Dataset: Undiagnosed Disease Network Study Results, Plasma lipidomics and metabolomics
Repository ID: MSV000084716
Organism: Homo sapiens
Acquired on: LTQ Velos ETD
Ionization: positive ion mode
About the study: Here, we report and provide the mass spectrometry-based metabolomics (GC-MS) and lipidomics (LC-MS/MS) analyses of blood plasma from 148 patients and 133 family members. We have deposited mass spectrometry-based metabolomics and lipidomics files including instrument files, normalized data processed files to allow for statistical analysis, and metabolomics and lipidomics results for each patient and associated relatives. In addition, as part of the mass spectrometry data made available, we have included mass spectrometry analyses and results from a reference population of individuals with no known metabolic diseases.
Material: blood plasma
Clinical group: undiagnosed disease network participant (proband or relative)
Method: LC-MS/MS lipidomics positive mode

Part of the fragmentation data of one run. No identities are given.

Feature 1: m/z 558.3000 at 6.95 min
mass	height [%]
104.1070	100.0
123.0810	1.2
133.0860	1.4
162.9558	2.2
201.1130	1.6
283.2631	1.9
319.1952	5.2
443.1871	3.8
455.1891	2.8
499.2226	71.0
502.2613	5.2
558.2921	33.9

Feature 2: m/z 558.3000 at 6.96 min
mass	height [%]
283.2966	2.1
371.2701	1.6
481.3364	1.4
497.1907	6.0
499.2479	100.0
500.2654	2.4
502.2980	6.7
506.8531	4.9
521.4738	1.7
523.3005	5.4
539.4296	5.7
540.4486	11.5
541.3901	19.6
549.9453	1.9

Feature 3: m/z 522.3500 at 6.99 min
mass	height [%]
184.0714	14.4
185.0945	6.7
186.1258	4.1
458.4188	2.0
468.3993	1.8
486.4391	3.1
502.4108	4.9
503.5858	7.6
504.3731	100.0
505.2888	1.7

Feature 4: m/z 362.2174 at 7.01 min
mass	height [%]
97.1122	22.2
99.0250	26.3
101.0959	12.3
111.0963	11.6
113.0181	17.9
115.1460	10.0
123.0622	11.6
157.1403	13.3
232.1363	10.3
326.2160	11.0
327.1730	18.3
343.3613	11.4
344.4198	74.7
345.1766	100.0

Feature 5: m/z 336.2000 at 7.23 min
mass	height [%]
95.0511	6.5
99.0785	6.9
220.1124	7.5
222.1729	8.7
248.2555	10.1
276.2356	19.8
278.2127	13.2
280.1321	7.2
290.2121	9.5
294.2524	7.9
300.2590	10.2
301.2841	8.4
318.2309	100.0
319.2264	39.6

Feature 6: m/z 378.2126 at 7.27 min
mass	height [%]
99.0407	56.1
101.0480	32.3
109.1346	20.4
113.1451	34.2
115.0558	42.5
123.1475	30.9
141.1322	28.9
157.1363	49.1
248.2666	36.4
318.1258	17.4
343.2703	21.0
359.3810	13.0
360.2631	100.0
361.2183	81.6

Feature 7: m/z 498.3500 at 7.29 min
mass	height [%]
104.1070	3.4
184.0735	100.0
185.0772	37.6
186.0779	30.5
241.0804	1.1
315.2809	1.0
480.3334	2.9

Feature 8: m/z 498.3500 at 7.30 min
mass	height [%]
125.0249	2.0
184.0617	89.6
185.0270	37.2
186.0628	20.1
478.4467	3.6
479.3836	43.1
480.3608	100.0
481.5133	1.0

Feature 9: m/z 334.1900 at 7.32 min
mass	height [%]
97.1248	29.9
109.1491	15.9
113.0836	16.3
115.0982	23.5
149.1046	19.7
157.0680	17.6
167.0630	18.4
169.1527	17.2
171.1823	34.5
215.1161	21.2
274.2146	13.0
299.2235	24.2
316.2850	63.7
317.2222	100.0

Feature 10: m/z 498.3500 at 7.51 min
mass	height [%]
104.1069	37.8
105.1102	11.8
106.1106	1.0
124.9998	1.4
184.0736	100.0
185.0771	35.3
186.0779	19.3
258.1102	1.4
259.1141	1.2
314.2776	1.5
315.2802	1.6
479.3328	3.6
480.3349	8.6
498.3460	18.5

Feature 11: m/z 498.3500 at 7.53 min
mass	height [%]
104.1341	6.6
184.1247	23.0
185.1105	7.1
479.3885	100.0
480.2859	17.0

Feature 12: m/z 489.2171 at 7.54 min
mass	height [%]
377.0817	50.8
433.1171	100.0
433.7808	2.9
471.3955	3.7
472.4348	1.1
480.8493	1.1

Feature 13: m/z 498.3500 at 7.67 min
mass	height [%]
104.1069	45.2
105.1102	16.3
106.1109	2.4
124.9997	1.3
184.0736	100.0
185.0772	40.9
186.0778	27.1
258.1100	1.2
260.1171	1.2
314.2769	1.7
315.2793	2.3
479.3297	1.3
480.3355	11.4
498.3463	30.8

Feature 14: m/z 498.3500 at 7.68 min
mass	height [%]
104.1206	7.8
105.1455	3.4
184.0938	27.0
185.0647	10.2
186.1014	5.4
478.3919	4.3
479.4137	62.2
480.3940	100.0

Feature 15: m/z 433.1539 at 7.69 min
mass	height [%]
215.1841	8.2
223.1161	7.2
244.9790	8.7
271.2935	10.1
279.1208	29.0
321.0164	25.3
335.1702	76.0
375.3492	2.8
377.1122	100.0
378.1721	2.6
397.2945	2.9
414.4022	4.0
415.3709	27.0
416.3236	8.7

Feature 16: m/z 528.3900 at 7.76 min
mass	height [%]
104.1069	43.5
184.0736	100.0
258.1103	2.7
345.3268	2.5
510.3833	12.1
528.3937	41.2

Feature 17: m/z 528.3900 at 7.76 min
mass	height [%]
184.0415	38.7
283.3304	1.2
469.3051	1.5
510.4118	100.0
511.3816	43.4
512.2659	1.1

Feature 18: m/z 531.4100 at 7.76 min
mass	height [%]
104.1070	40.2
105.1102	12.6
106.1105	1.4
125.0001	1.4
184.0736	100.0
185.0772	35.5
186.0780	23.3
347.3357	1.0
348.3404	2.4
454.3235	1.0
512.3896	2.6
513.3956	10.8
531.4058	21.0

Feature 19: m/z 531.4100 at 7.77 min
mass	height [%]
184.0639	32.6
185.0479	11.8
186.0826	4.8
511.4297	4.3
512.4639	90.8
513.4493	100.0

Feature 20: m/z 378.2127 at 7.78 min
mass	height [%]
95.0301	19.7
97.0668	31.3
101.1352	38.2
109.1420	17.3
111.0706	27.5
113.1225	27.4
115.0929	44.8
123.0514	32.6
157.0013	45.3
195.1989	31.0
248.2688	37.0
318.2479	16.6
360.3423	95.1
361.2044	100.0

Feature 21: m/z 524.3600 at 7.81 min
mass	height [%]
184.0481	24.9
185.0474	11.0
186.1721	4.9
504.3970	3.7
505.3856	46.5
506.3500	100.0
507.4743	1.1

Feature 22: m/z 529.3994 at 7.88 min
mass	height [%]
104.1069	37.2
105.1102	8.1
124.9996	1.3
184.0736	100.0
185.0773	21.7
258.1107	2.2
347.3370	2.2
512.3929	9.9

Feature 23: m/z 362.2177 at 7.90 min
mass	height [%]
97.1230	13.9
99.0121	17.8
101.0452	10.6
111.1406	10.7
113.0369	12.4
115.1233	8.3
123.0834	13.4
157.0719	14.9
232.1271	8.5
327.2398	10.2
344.3237	38.6
345.1466	100.0
345.7558	8.1
362.2198	94.1

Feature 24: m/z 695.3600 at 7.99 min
mass	height [%]
377.2122	21.4
395.1619	24.7
451.2386	42.7
463.3471	24.5
565.2807	41.1
581.5972	20.0
632.8545	20.6
635.3873	54.4
637.4008	20.2
656.7407	22.8
677.5641	100.0
678.5461	23.3
686.3478	35.7
687.0082	52.1

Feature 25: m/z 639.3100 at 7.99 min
mass	height [%]
337.0238	3.7
338.0272	4.4
339.0308	3.6
393.0866	6.0
394.0902	10.9
395.0924	8.5
470.1190	3.3
471.1252	2.5
525.1735	2.4
526.1841	15.9
527.1873	36.4
582.2470	22.0
583.2500	100.0
639.3132	12.0

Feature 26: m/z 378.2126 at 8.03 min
mass	height [%]
99.1045	63.2
101.0129	27.3
111.1120	38.4
113.1019	35.7
115.0751	51.6
123.1469	21.5
141.0999	19.3
157.0634	31.8
248.1419	59.0
318.2243	23.2
342.3789	21.2
343.2281	34.1
360.3198	100.0
361.1716	83.8

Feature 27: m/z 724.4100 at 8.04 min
mass	height [%]
578.2144	21.6
594.3433	36.0
648.4457	25.7
663.4178	46.0
664.5275	43.4
665.5803	22.3
666.4761	28.0
688.2504	29.0
689.5974	61.8
694.6335	20.2
705.5532	31.8
706.6514	98.8
707.6927	100.0
715.9614	75.3

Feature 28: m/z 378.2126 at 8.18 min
mass	height [%]
99.0930	9.7
113.1126	11.9
115.1122	11.3
123.1004	13.0
125.0884	5.2
141.1728	9.0
157.1215	11.5
248.1476	13.2
290.2234	5.3
319.2202	100.0
320.1609	6.8
343.1790	6.9
360.2575	28.9
361.1640	28.7

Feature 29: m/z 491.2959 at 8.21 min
mass	height [%]
113.0790	16.6
123.0804	18.3
157.0959	14.8
211.2174	30.4
362.2746	44.2
404.3874	13.1
431.4324	15.2
432.3596	51.1
433.3651	29.9
456.4925	17.1
457.3267	33.6
473.4073	49.6
474.3814	100.0
475.2811	82.8

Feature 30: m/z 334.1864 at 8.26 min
mass	height [%]
99.1054	18.1
101.0200	24.5
109.0543	14.3
113.0866	18.3
115.0332	16.2
123.0827	11.1
149.1489	11.4
157.0797	13.3
169.1172	14.2
171.0416	27.4
274.1999	14.3
299.0936	19.5
316.1513	65.9
317.1459	100.0

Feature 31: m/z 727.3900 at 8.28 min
mass	height [%]
123.0425	5.4
137.0575	7.0
165.0552	3.3
181.0841	4.6
209.0782	3.5
295.1458	3.5
367.1777	3.7
369.1844	9.2
557.2118	3.9
581.6170	2.8
613.2705	32.4
655.3899	5.0
669.3317	100.0
727.3874	24.4

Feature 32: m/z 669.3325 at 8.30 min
mass	height [%]
181.0264	20.7
189.0314	3.6
227.0472	3.2
245.0942	8.3
283.1100	12.3
313.1205	32.6
339.1728	2.9
353.1886	2.4
369.1831	100.0
383.1989	2.9
501.1440	4.5
557.2074	53.2
613.2700	79.8
669.3313	30.6

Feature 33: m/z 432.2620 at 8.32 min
mass	height [%]
277.1415	5.4
289.1386	6.0
321.0783	4.9
345.2821	5.1
373.2036	11.1
375.2635	10.8
387.3239	6.5
389.4447	5.7
397.3727	14.8
404.3780	5.0
405.4762	9.2
414.3620	12.5
415.3242	100.0
416.2287	45.9

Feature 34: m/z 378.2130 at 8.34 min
mass	height [%]
97.0932	6.8
99.0611	5.3
113.1098	5.3
115.0761	5.4
123.0611	3.7
141.1183	3.1
155.1642	2.6
157.0194	3.9
248.2257	3.3
319.2242	100.0
320.2444	5.8
343.3357	3.1
360.3809	9.0
361.1472	6.7

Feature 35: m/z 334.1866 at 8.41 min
mass	height [%]
97.0813	26.1
99.1350	21.6
101.1061	19.5
113.0476	27.3
115.1314	15.7
149.1109	18.3
157.1189	13.7
169.0918	26.0
171.1288	29.9
204.1217	12.0
215.2087	15.7
299.1781	16.5
316.1617	73.4
317.1330	100.0

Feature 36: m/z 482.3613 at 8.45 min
mass	height [%]
104.0812	59.2
283.2332	8.6
401.3492	4.6
421.1744	9.2
422.2645	9.6
423.2488	5.7
424.3042	5.5
446.3887	3.6
447.3182	3.4
463.4704	6.6
464.4492	28.2
465.3632	100.0
473.7383	6.6
482.3647	94.5

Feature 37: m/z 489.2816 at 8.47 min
mass	height [%]
331.2830	5.2
357.2510	4.3
359.2663	5.8
401.3026	8.8
429.0451	7.5
431.3487	8.6
433.2758	5.1
445.4037	11.9
453.4449	10.6
454.2295	7.6
470.3954	8.8
471.4043	100.0
472.3497	25.7
480.8257	24.1

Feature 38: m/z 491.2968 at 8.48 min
mass	height [%]
113.1041	11.4
123.1427	13.9
362.1563	24.2
425.2140	9.1
431.5289	9.6
432.2844	46.4
433.2605	24.7
446.2897	10.0
447.3928	15.2
456.3846	13.9
457.2781	23.0
473.3618	38.1
474.4287	100.0
475.3682	79.8

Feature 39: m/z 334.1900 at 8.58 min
mass	height [%]
97.0706	22.7
99.1120	15.9
101.1270	23.4
109.1294	18.1
113.1303	17.0
157.1125	15.4
167.1174	14.5
169.0915	19.2
171.1595	31.1
274.2224	16.1
288.2877	11.4
299.1595	14.7
316.1642	63.7
317.1244	100.0

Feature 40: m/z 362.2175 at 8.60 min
mass	height [%]
97.1279	12.5
99.0617	17.4
101.1019	10.2
111.0555	8.5
113.1482	12.9
115.1359	7.8
139.1635	5.8
157.1308	12.5
285.2209	5.4
302.1800	7.6
327.2255	10.6
344.2727	30.1
345.1506	88.2
362.2210	100.0

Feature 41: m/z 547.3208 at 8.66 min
mass	height [%]
417.1989	11.2
433.4041	6.2
459.3931	5.4
487.3287	12.0
489.2672	9.3
493.4507	4.5
501.4178	4.9
503.4101	6.0
511.5132	15.9
512.4163	4.8
528.4572	11.1
529.4066	100.0
530.3408	18.3
538.9062	4.5

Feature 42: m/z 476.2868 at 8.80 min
mass	height [%]
347.2682	4.4
363.2743	4.3
403.2663	3.6
415.4121	3.7
417.2705	13.0
419.3143	7.7
431.5309	8.0
433.3372	3.6
440.4602	6.7
441.4171	19.2
442.3612	4.6
458.4008	16.1
459.3828	100.0
460.3693	23.4

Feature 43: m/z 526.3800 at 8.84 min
mass	height [%]
125.0652	1.3
184.0683	76.0
185.0671	32.7
186.0521	19.8
506.4266	3.5
507.4488	23.6
508.3953	100.0
509.3785	11.9

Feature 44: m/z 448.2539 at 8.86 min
mass	height [%]
113.0518	15.6
115.1332	25.2
123.0581	18.7
141.0978	27.2
156.9997	17.1
169.1357	20.3
289.2858	13.7
290.2613	19.1
318.2768	37.4
403.3112	14.7
413.3124	33.3
429.7796	34.8
430.4490	51.8
431.2412	100.0

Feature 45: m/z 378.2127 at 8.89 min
mass	height [%]
97.0522	27.6
99.0773	56.2
101.1232	29.9
111.1092	19.8
113.0949	46.2
123.1256	45.0
141.0659	37.5
155.1707	15.2
157.1095	43.9
248.1793	47.3
319.3880	14.7
320.3070	15.4
360.3217	76.8
361.1676	100.0

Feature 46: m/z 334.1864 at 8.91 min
mass	height [%]
97.1186	29.8
99.0589	19.5
101.0940	27.4
111.0868	14.8
112.9892	17.4
141.1316	12.5
157.1148	15.7
169.0804	25.1
171.1890	24.0
204.2101	16.2
274.2985	12.7
299.1291	22.9
316.2091	49.5
317.2333	100.0

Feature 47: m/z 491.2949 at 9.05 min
mass	height [%]
111.1307	14.8
123.1312	20.2
157.0990	17.5
319.2495	14.3
362.1488	45.7
404.3191	12.2
432.2499	22.9
447.4383	15.8
456.0475	14.0
457.2477	28.7
473.5561	53.3
474.4178	100.0
475.3341	85.1
483.5789	22.9

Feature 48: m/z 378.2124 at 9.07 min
mass	height [%]
97.0958	42.4
99.0317	64.9
101.1234	38.7
111.1317	22.0
113.1506	26.6
115.0225	68.9
131.1252	20.0
141.1429	33.4
157.1964	38.4
248.1593	28.8
318.1380	21.0
342.2521	15.1
360.2223	100.0
361.1485	78.2

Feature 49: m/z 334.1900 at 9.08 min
mass	height [%]
97.0896	40.0
99.0613	32.8
101.1201	33.8
109.1047	27.7
123.1310	16.0
149.1720	28.7
169.1833	25.8
171.1059	34.2
215.1609	27.2
274.3210	23.6
276.1986	15.9
299.2231	28.3
316.2065	100.0
317.2283	91.3

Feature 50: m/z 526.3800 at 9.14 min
mass	height [%]
184.0763	27.2
185.0571	9.0
186.0661	3.2
506.7673	5.0
507.4301	100.0
508.3577	60.2
508.9602	2.0

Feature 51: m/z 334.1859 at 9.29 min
mass	height [%]
97.0896	24.9
99.0571	14.5
101.0959	21.1
111.0791	13.3
113.1098	16.7
115.0884	15.3
149.0266	15.3
157.1217	14.1
167.0413	14.6
169.1390	21.6
171.0579	26.1
299.1325	17.6
316.2218	50.0
317.1196	100.0

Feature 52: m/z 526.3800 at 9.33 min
mass	height [%]
184.0627	16.1
185.0608	6.3
186.0841	4.2
506.4483	2.9
507.4785	15.7
508.4293	100.0
509.4063	5.0

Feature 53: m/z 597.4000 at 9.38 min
mass	height [%]
203.1006	1.9
219.1496	100.0
295.1437	1.4
323.2442	1.1
351.1458	1.3
467.2440	2.4
497.4090	2.5
509.3678	1.1
523.3726	1.8
524.2809	4.5
537.2251	3.6
539.2516	1.6
579.3425	18.7
580.3120	22.2

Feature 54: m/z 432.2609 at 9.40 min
mass	height [%]
227.2409	2.7
303.2879	3.3
321.1892	4.7
345.1995	6.1
373.1925	9.7
375.4193	5.3
387.2657	5.9
389.3091	2.8
397.4020	10.2
398.2575	3.7
405.1413	6.2
414.3419	4.3
415.3534	100.0
416.2617	36.1

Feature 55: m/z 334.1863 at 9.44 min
mass	height [%]
97.0461	29.1
99.0935	21.4
101.1214	25.8
113.1227	17.5
131.1254	17.1
157.1885	15.4
167.0895	18.4
169.1855	31.4
171.1767	33.4
215.0150	16.1
274.2658	15.1
299.2265	13.7
316.2302	69.5
317.2498	100.0

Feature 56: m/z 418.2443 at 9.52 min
mass	height [%]
151.1564	5.3
293.1063	5.2
321.2915	9.7
331.2626	9.2
359.1018	13.5
361.1710	11.6
363.2012	9.3
373.3149	7.2
375.3119	6.5
383.2775	12.6
391.4370	5.9
400.3556	6.2
401.3264	100.0
402.2021	21.5

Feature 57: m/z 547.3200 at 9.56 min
mass	height [%]
405.4056	8.1
417.2822	27.7
443.3110	7.5
459.3208	14.0
487.3486	39.5
488.3767	14.6
489.2639	14.2
501.2964	7.9
503.3506	13.4
511.3477	17.5
512.4186	8.5
528.4971	21.2
529.4530	100.0
530.3475	43.8

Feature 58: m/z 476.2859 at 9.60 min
mass	height [%]
321.2973	5.8
347.2420	6.1
361.3121	5.2
363.2955	6.5
389.3546	5.3
417.4042	15.7
419.3093	10.7
431.4321	9.3
433.2949	5.7
441.3915	26.2
442.3759	6.0
458.4597	15.8
459.3223	100.0
460.2605	31.0

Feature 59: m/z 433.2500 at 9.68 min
mass	height [%]
305.2367	3.9
319.1982	4.9
321.2662	6.8
345.1957	5.1
361.2837	4.0
373.1137	8.7
375.1483	4.8
387.4018	6.5
389.1632	5.8
397.3212	10.8
405.4630	4.9
414.4630	5.9
415.3908	100.0
416.2695	33.0

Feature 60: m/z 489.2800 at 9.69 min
mass	height [%]
123.0801	23.3
125.9974	15.4
178.9535	13.2
254.7142	14.0
262.1072	12.0
315.3664	13.1
321.2094	48.3
357.1559	17.4
394.6641	19.4
431.2084	59.1
445.3351	100.0
471.2354	25.3
474.2679	14.2
